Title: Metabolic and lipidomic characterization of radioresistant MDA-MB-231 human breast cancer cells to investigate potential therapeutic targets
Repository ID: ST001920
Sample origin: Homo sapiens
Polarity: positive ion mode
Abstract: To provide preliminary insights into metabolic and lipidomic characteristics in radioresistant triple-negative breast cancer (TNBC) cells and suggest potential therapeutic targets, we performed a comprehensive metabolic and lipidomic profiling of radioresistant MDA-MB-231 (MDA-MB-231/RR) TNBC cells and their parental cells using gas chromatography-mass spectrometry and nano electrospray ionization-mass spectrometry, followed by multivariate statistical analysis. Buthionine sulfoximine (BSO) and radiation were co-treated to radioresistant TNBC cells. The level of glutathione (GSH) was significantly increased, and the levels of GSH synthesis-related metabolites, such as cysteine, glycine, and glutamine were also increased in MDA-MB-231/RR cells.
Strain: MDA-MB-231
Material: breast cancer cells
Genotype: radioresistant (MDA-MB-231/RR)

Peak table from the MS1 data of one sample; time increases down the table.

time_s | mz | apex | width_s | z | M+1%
6 | 522.6 | 2.1e4 | 10 | - | -
6 | 1055.8 | 2.0e4 | 3 | - | -
6 | 747.4 | 2.0e4 | 4 | - | -
6 | 827.8 | 1.8e4 | 1 | - | -
6 | 684.0 | 1.8e4 | 4 | - | -
6 | 831.3 | 1.7e4 | 5 | - | -
6 | 1035.4 | 2.3e4 | 3 | - | -
6 | 615.2 | 2.2e4 | 2 | - | -
6 | 822.6 | 2.1e4 | 5 | - | -
6 | 579.6 | 1.9e4 | 9 | - | -
6 | 772.5 | 1.8e4 | 3 | - | -
6 | 826.7 | 1.7e4 | 3 | - | -
6 | 811.2 | 1.7e4 | 5 | - | -
6 | 591.0 | 1.7e4 | 6 | - | -
6 | 611.1 | 2.9e4 | 5 | - | -
6 | 832.9 | 2.4e4 | 4 | - | -
6 | 622.8 | 1.7e4 | 4 | - | -
6 | 824.3 | 2.2e4 | 12 | - | -
6 | 609.4 | 2.1e4 | 2 | - | -
6 | 783.6 | 1.9e4 | 12 | - | -
6 | 812.6 | 1.8e4 | 4 | - | -
6 | 777.3 | 1.7e4 | 3 | - | -
7 | 768.4 | 2.9e4 | 5 | 1 | 61
7 | 826.0 | 1.8e4 | 8 | - | -
7 | 592.6 | 2.9e4 | 3 | - | -
7 | 685.2 | 2.2e4 | 1 | - | -
7 | 533.1 | 1.8e4 | 6 | - | -
7 | 1008.5 | 1.7e4 | 5 | - | -
7 | 686.1 | 1.7e4 | 4 | - | -
7 | 818.0 | 2.8e4 | 1 | - | -
7 | 508.6 | 2.5e4 | 6 | - | -
7 | 985.8 | 2.1e4 | 5 | - | -
7 | 532.4 | 2.5e4 | 1 | - | -
7 | 797.3 | 2.4e4 | 8 | - | -
7 | 814.3 | 2.2e4 | 5 | - | -
7 | 821.4 | 2.1e4 | 3 | - | -
7 | 667.9 | 2.1e4 | 3 | - | -
7 | 792.7 | 1.9e4 | 9 | - | -
7 | 562.7 | 1.7e4 | 2 | - | -
7 | 734.6 | 3.2e4 | 7 | - | -
